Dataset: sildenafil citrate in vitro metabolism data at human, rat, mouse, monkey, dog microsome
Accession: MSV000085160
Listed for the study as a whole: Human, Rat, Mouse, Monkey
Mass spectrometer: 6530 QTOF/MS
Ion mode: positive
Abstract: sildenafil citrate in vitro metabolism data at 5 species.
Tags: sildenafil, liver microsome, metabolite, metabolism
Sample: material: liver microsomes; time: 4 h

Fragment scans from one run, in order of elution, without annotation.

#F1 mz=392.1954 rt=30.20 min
	100.965; 100
	227.885; 65
	136.062; 55
	236.944; 51
	100.048; 45
	120.083; 43
	109.059; 43
	262.886; 40
	119.080; 29
	280.883; 26
	214.923; 23
	182.930; 22
	154.947; 22
	158.916; 22

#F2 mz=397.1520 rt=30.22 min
	148.065; 100
	178.069; 72
	115.094; 58
	326.124; 54
	125.030; 50
	216.929; 45
	220.922; 40
	160.958; 31
	160.929; 30
	276.143; 28
	201.142; 28
	199.875; 26
	318.910; 24
	179.928; 22

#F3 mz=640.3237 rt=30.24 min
	100.049; 100
	101.047; 46
	136.060; 46
	113.060; 28
	318.681; 21
	285.030; 19
	140.040; 16
	171.069; 15
	381.190; 14
	114.062; 12
	531.747; 12
	507.982; 11
	296.790; 10
	143.067; 9

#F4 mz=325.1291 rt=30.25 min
	202.910; 100
	140.951; 56
	160.950; 51
	186.877; 45
	130.953; 32
	139.920; 31
	223.092; 30
	126.874; 30
	130.078; 28
	218.107; 24
	178.888; 24
	223.979; 21
	184.894; 20
	164.967; 19

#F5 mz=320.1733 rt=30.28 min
	100.047; 100
	134.098; 95
	198.935; 64
	162.030; 62
	257.115; 55
	202.911; 50
	183.123; 42
	112.971; 38
	122.950; 37
	121.066; 36
	102.997; 35
	111.970; 34
	186.898; 31
	142.954; 27

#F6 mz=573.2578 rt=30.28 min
	573.255; 100
	343.137; 25
	501.232; 16
	344.136; 6
	502.230; 5
	325.125; 4
	213.915; 3
	485.216; 3
	293.003; 3
	546.227; 3
	422.817; 2
	281.009; 2
	271.121; 2
	180.103; 2

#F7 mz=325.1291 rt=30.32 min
	202.915; 100
	122.974; 62
	129.954; 59
	185.874; 48
	119.087; 47
	237.983; 46
	123.086; 40
	108.958; 29
	153.070; 29
	168.907; 26
	196.964; 25
	123.021; 22
	268.168; 21
	111.035; 21

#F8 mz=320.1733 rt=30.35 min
	100.048; 100
	144.918; 33
	140.954; 31
	118.920; 21
	122.095; 21
	102.997; 20
	128.941; 19
	259.181; 17
	159.026; 15
	132.915; 14
	131.958; 13
	128.997; 12
	198.065; 11
	198.129; 11

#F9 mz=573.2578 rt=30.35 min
	573.259; 100
	343.139; 49
	501.231; 22
	344.137; 13
	486.211; 8
	271.110; 6
	253.129; 6
	273.110; 4
	151.072; 4
	130.163; 4
	306.184; 3
	328.872; 3
	152.051; 3
	254.115; 3

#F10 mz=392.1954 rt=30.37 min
	156.887; 100
	100.048; 90
	216.929; 69
	101.049; 53
	144.094; 47
	136.061; 47
	174.990; 39
	125.938; 39
	147.074; 34
	202.909; 34
	274.831; 30
	370.015; 25
	239.902; 25
	377.745; 25

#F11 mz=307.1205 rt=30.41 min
	217.051; 100
	133.065; 51
	161.058; 43
	189.057; 42
	202.021; 35
	146.039; 35
	174.030; 24
	118.044; 23
	218.052; 20
	105.074; 18
	175.061; 12
	149.061; 11
	184.935; 11
	108.082; 10

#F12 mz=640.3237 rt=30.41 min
	136.059; 100
	100.048; 89
	286.904; 69
	127.036; 64
	181.081; 50
	265.105; 44
	573.272; 40
	219.090; 36
	439.164; 35
	414.889; 35
	451.218; 33
	325.125; 31
	456.273; 30
	451.804; 22

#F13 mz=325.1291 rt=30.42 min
	202.906; 100
	262.895; 61
	193.046; 58
	108.052; 53
	196.965; 51
	171.869; 47
	127.869; 44
	126.099; 40
	112.879; 40
	160.958; 35
	220.928; 33
	157.062; 31
	264.889; 30
	118.919; 29

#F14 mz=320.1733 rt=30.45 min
	202.912; 100
	100.050; 50
	161.100; 35
	209.849; 31
	198.931; 30
	292.862; 29
	136.032; 27
	157.954; 27
	196.968; 27
	238.908; 26
	159.029; 26
	149.016; 25
	237.998; 22
	105.069; 22

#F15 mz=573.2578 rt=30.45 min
	573.257; 100
	343.138; 57
	501.225; 25
	271.115; 9
	344.151; 4
	485.208; 3
	143.067; 3
	503.254; 2

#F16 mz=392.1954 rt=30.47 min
	100.047; 100
	182.923; 88
	158.891; 81
	272.873; 76
	163.139; 75
	169.868; 70
	101.048; 46
	228.935; 44
	136.061; 40
	205.081; 38
	316.836; 33
	240.916; 29
	232.871; 29
	269.981; 27

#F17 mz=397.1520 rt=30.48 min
	101.018; 100
	215.933; 58
	164.921; 50
	149.970; 50
	246.873; 49
	143.105; 48
	191.873; 45
	249.160; 44
	171.953; 33
	163.020; 31
	250.088; 31
	133.947; 30
	116.921; 22
	133.046; 19

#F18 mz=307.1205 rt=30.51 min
	202.024; 100
	217.047; 82
	161.057; 29
	146.039; 26
	189.057; 25
	133.066; 18
	171.050; 15
	218.056; 14
	202.906; 11
	242.031; 11
	279.134; 11
	145.068; 10
	122.962; 10
	145.917; 10

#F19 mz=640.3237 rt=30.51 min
	100.047; 100
	121.062; 80
	137.075; 65
	109.022; 50
	428.857; 44
	143.068; 40
	513.259; 36
	512.103; 35
	136.071; 34
	444.174; 33
	380.833; 32
	189.109; 32
	466.379; 31
	353.200; 29

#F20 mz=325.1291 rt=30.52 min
	276.829; 100
	158.101; 88
	220.919; 85
	244.869; 82
	189.006; 75
	221.884; 58
	165.092; 54
	132.956; 44
	237.987; 38
	139.909; 35
	116.968; 34
	208.920; 34
	209.096; 33
	131.923; 32

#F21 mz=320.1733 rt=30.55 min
	133.884; 100
	100.049; 90
	202.911; 66
	156.036; 55
	112.968; 50
	218.860; 46
	140.954; 35
	193.105; 31
	205.047; 31
	194.980; 27
	101.047; 25
	159.900; 24
	248.143; 19
	296.837; 19

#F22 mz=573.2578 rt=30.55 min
	573.255; 100
	343.139; 27
	501.231; 17
	271.115; 11
	187.135; 5
	137.094; 5
	221.120; 5
	455.819; 3
	115.073; 3
	254.113; 3
	485.218; 3
	350.780; 3
	123.049; 3
	397.138; 3

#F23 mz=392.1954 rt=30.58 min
	214.998; 100
	107.062; 81
	137.060; 77
	276.918; 65
	176.951; 51
	186.905; 50
	244.925; 49
	258.920; 45
	117.053; 45
	244.861; 41
	143.998; 38
	232.994; 38
	136.059; 37
	204.895; 35

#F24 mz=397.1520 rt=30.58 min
	266.919; 100
	151.070; 69
	290.885; 61
	212.831; 51
	215.033; 45
	262.884; 44
	121.102; 42
	214.860; 40
	218.878; 29
	184.957; 28
	136.923; 26
	273.858; 26
	119.083; 22
	185.236; 19

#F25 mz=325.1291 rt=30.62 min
	202.908; 100
	149.022; 75
	228.913; 74
	121.069; 73
	137.128; 66
	149.100; 62
	121.105; 60
	176.886; 35
	155.896; 32
	110.074; 28
	196.958; 27
	220.916; 21
	170.868; 20
	100.045; 20

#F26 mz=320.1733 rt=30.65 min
	100.044; 100
	140.957; 74
	159.042; 46
	163.825; 41
	144.934; 34
	128.013; 34
	125.059; 28
	120.043; 27
	177.101; 27
	142.908; 26
	184.917; 25
	187.107; 22
	158.033; 19
	248.168; 18

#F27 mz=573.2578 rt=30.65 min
	573.256; 100
	343.141; 30
	501.234; 13
	344.142; 7
	253.126; 7
	502.242; 4
	515.178; 2
	237.028; 2
	269.141; 2
	546.407; 2
	414.180; 2
	271.120; 2
	503.234; 2
	489.052; 2

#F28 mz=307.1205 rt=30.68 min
	217.050; 100
	161.062; 64
	146.035; 35
	202.028; 34
	189.056; 30
	202.911; 19
	106.002; 16
	118.042; 16
	133.066; 15
	145.060; 9
	174.032; 9
	140.926; 8
	229.056; 8
	158.899; 8

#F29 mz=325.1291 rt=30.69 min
	202.908; 100
	220.913; 48
	131.083; 47
	171.864; 44
	210.075; 35
	107.091; 35
	184.896; 34
	109.966; 23
	208.092; 21
	150.955; 21
	232.868; 17
	168.960; 17
	160.965; 14
	172.935; 12

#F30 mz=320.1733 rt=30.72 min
	100.046; 100
	107.978; 86
	188.904; 52
	101.971; 47
	142.959; 40
	116.981; 34
	176.997; 33
	189.057; 30
	156.089; 30
	317.094; 30
	140.958; 28
	144.942; 24
	220.927; 24
	155.025; 22

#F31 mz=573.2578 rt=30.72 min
	573.257; 100
	343.135; 21
	501.242; 13
	271.117; 9
	235.127; 6
	273.104; 6
	344.146; 4
	336.841; 4
	503.270; 4
	151.088; 4
	428.146; 3
	186.121; 3
	110.059; 3
	289.140; 2

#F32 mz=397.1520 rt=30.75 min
	166.937; 100
	141.919; 58
	233.904; 55
	173.941; 55
	159.035; 53
	220.882; 47
	198.938; 47
	220.918; 47
	133.108; 45
	177.006; 42
	214.861; 41
	294.901; 36
	204.933; 33
	207.100; 31

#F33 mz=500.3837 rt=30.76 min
	113.057; 100
	279.099; 74
	199.131; 61
	424.784; 37
	287.852; 34
	137.061; 32
	284.207; 31
	153.115; 30
	284.843; 29
	315.996; 27
	129.023; 27
	364.909; 20
	377.394; 17
	353.083; 17

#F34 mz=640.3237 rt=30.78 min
	100.048; 100
	324.902; 19
	573.251; 17
	108.082; 15
	275.093; 14
	417.225; 11
	445.853; 10
	252.161; 10
	149.096; 10
	517.928; 9
	399.169; 9
	251.061; 8
	109.972; 7
	476.909; 7

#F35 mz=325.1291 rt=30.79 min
	202.905; 100
	196.971; 65
	140.910; 64
	126.879; 43
	192.887; 40
	139.914; 38
	237.012; 36
	123.084; 33
	121.027; 31
	220.912; 29
	160.911; 28
	247.142; 27
	104.945; 27
	111.876; 27

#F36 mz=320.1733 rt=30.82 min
	100.051; 100
	178.879; 67
	102.086; 63
	111.005; 61
	125.064; 42
	128.938; 41
	184.924; 37
	145.042; 31
	233.038; 30
	115.035; 28
	113.874; 28
	178.988; 23
	132.991; 22
	108.959; 21

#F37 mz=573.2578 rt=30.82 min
	573.261; 100
	501.232; 16
	343.139; 16
	502.242; 7
	344.154; 5
	385.152; 4
	529.207; 3
	345.142; 2
	293.010; 2
	225.078; 2
	249.260; 2
	353.190; 2
	253.094; 1
	117.060; 1

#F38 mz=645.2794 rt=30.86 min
	645.279; 100
	573.253; 91
	276.859; 35
	556.256; 35
	343.148; 29
	325.130; 28
	263.075; 22
	515.226; 21
	121.064; 19
	446.801; 17
	574.263; 16
	429.116; 13
	219.062; 13
	587.268; 12

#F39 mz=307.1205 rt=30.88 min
	217.050; 100
	189.054; 93
	161.060; 87
	202.028; 59
	118.042; 40
	146.036; 33
	143.015; 18
	218.057; 16
	202.910; 14
	132.889; 14
	102.029; 14
	174.037; 14
	133.997; 11
	145.053; 11

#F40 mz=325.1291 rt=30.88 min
	135.112; 100
	128.965; 70
	170.866; 68
	193.901; 64
	109.061; 59
	180.938; 59
	202.908; 54
	206.882; 52
	155.893; 49
	171.863; 49
	187.003; 39
	248.902; 39
	155.085; 38
	262.900; 37

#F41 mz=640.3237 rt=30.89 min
	100.047; 100
	136.064; 53
	293.099; 29
	368.166; 23
	552.216; 20
	328.161; 19
	211.130; 14
	271.148; 12
	209.067; 9
	207.096; 9
	241.107; 9
	100.134; 8
	143.065; 8
	287.133; 7

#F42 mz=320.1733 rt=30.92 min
	100.046; 100
	136.061; 49
	140.957; 36
	116.997; 30
	169.898; 30
	122.987; 25
	118.073; 24
	198.931; 24
	149.847; 22
	146.916; 22
	202.898; 22
	181.971; 21
	160.897; 19
	159.987; 17

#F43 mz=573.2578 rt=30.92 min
	573.259; 100
	343.140; 25
	501.236; 9
	344.147; 4
	271.109; 4
	253.103; 3
	289.119; 3
	502.253; 2
	406.145; 2
	327.823; 2
	352.831; 2
	239.106; 2
	223.095; 2
	345.159; 1

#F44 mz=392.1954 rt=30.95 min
	100.046; 100
	333.115; 56
	197.961; 47
	198.946; 47
	180.928; 45
	148.955; 45
	253.166; 31
	144.938; 31
	219.071; 29
	197.140; 29
	321.129; 27
	261.038; 23
	242.886; 21
	257.093; 21

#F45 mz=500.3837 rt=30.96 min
	137.004; 100
	164.985; 72
	208.949; 57
	328.136; 50
	136.057; 39
	189.055; 39
	416.826; 38
	207.120; 36
	231.047; 36
	379.172; 34
	295.098; 32
	249.071; 32
	148.057; 29
	255.162; 26

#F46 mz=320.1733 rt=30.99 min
	100.048; 100
	112.963; 78
	161.099; 57
	130.955; 57
	138.998; 47
	140.956; 42
	119.080; 37
	169.093; 36
	190.904; 34
	150.962; 34
	113.946; 31
	120.953; 29
	215.940; 29
	220.927; 29

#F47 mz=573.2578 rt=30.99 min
	573.259; 100
	343.136; 29
	501.234; 12
	179.071; 7
	325.124; 6
	344.150; 6
	271.124; 5
	345.133; 5
	502.228; 3
	406.905; 2
	486.193; 2
	253.108; 1
	123.080; 1
	227.100; 1

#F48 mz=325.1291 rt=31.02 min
	178.948; 100
	162.925; 79
	202.910; 79
	188.963; 77
	262.892; 51
	160.920; 48
	241.070; 40
	144.094; 40
	220.923; 39
	123.048; 36
	101.026; 35
	250.939; 34
	233.085; 30
	164.014; 30

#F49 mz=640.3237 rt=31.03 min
	100.050; 100
	136.062; 41
	316.060; 27
	338.946; 24
	281.137; 22
	367.270; 16
	237.871; 16
	276.873; 15
	174.123; 14
	427.230; 14
	127.039; 14
	207.062; 13
	265.145; 12
	354.767; 12

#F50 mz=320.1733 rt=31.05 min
	130.983; 100
	140.964; 96
	125.060; 96
	176.905; 66
	100.047; 58
	202.909; 56
	180.923; 54
	121.097; 47
	144.081; 45
	198.930; 44
	162.029; 42
	196.934; 41
	113.962; 39
	132.919; 33

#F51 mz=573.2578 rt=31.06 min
	573.257; 100
	343.138; 32
	501.240; 18
	271.110; 5
	314.868; 5
	243.938; 5
	413.176; 4
	153.055; 3
	242.943; 3
	502.238; 3
	344.140; 3
	253.101; 3
	401.037; 3
	344.194; 3

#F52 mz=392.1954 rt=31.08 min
	100.048; 100
	174.951; 77
	136.068; 47
	254.839; 43
	182.962; 40
	186.903; 39
	170.905; 37
	158.980; 30
	212.906; 30
	101.046; 29
	216.227; 24
	251.133; 23
	248.865; 22
	187.919; 21

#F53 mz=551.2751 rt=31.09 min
	100.050; 100
	261.044; 22
	343.133; 22
	325.166; 22
	311.015; 21
	213.028; 21
	287.099; 19
	251.154; 17
	279.121; 15
	289.134; 14
	243.132; 14
	348.938; 13
	372.844; 11
	375.209; 11

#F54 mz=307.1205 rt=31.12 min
	217.050; 100
	202.026; 58
	161.059; 50
	189.052; 35
	133.066; 24
	146.036; 22
	128.955; 17
	174.033; 13
	218.062; 13
	229.047; 12
	162.066; 11
	136.007; 9
	105.069; 8
	103.053; 8

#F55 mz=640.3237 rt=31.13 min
	100.047; 100
	136.066; 42
	566.351; 38
	425.182; 37
	138.065; 35
	201.091; 32
	179.068; 30
	127.042; 24
	183.158; 22
	523.081; 21
	410.019; 20
	185.081; 19
	123.043; 17
	521.403; 11

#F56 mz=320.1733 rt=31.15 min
	100.049; 100
	135.110; 29
	153.910; 26
	171.061; 25
	121.064; 24
	101.053; 23
	217.041; 22
	110.055; 22
	111.044; 21
	156.955; 20
	143.030; 18
	145.066; 16
	170.953; 16
	140.953; 15

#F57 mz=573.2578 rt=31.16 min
	573.255; 100
	343.139; 40
	501.234; 8
	439.259; 6
	502.236; 6
	271.114; 5
	344.143; 4
	458.214; 4
	367.789; 4
	353.148; 4
	440.764; 4
	127.054; 4
	297.163; 4
	225.107; 3

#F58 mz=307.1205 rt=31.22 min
	217.052; 100
	202.029; 95
	161.058; 79
	189.054; 61
	133.067; 61
	203.030; 59
	174.032; 55
	218.049; 29
	145.094; 29
	116.971; 22
	158.034; 21
	133.919; 21
	182.904; 18
	143.919; 17

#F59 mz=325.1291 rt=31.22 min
	137.976; 100
	202.902; 94
	171.862; 84
	126.882; 77
	106.071; 67
	201.888; 60
	138.923; 60
	139.915; 56
	162.905; 42
	138.070; 40
	220.852; 33
	174.924; 32
	176.882; 32
	179.152; 31

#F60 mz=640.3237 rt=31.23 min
	100.049; 100
	216.131; 43
	228.138; 25
	256.117; 22
	215.088; 21
	291.167; 15
	223.100; 13
	361.279; 8
	101.045; 7
	573.479; 7
	532.934; 7
	136.065; 7
	325.120; 6
	460.829; 6
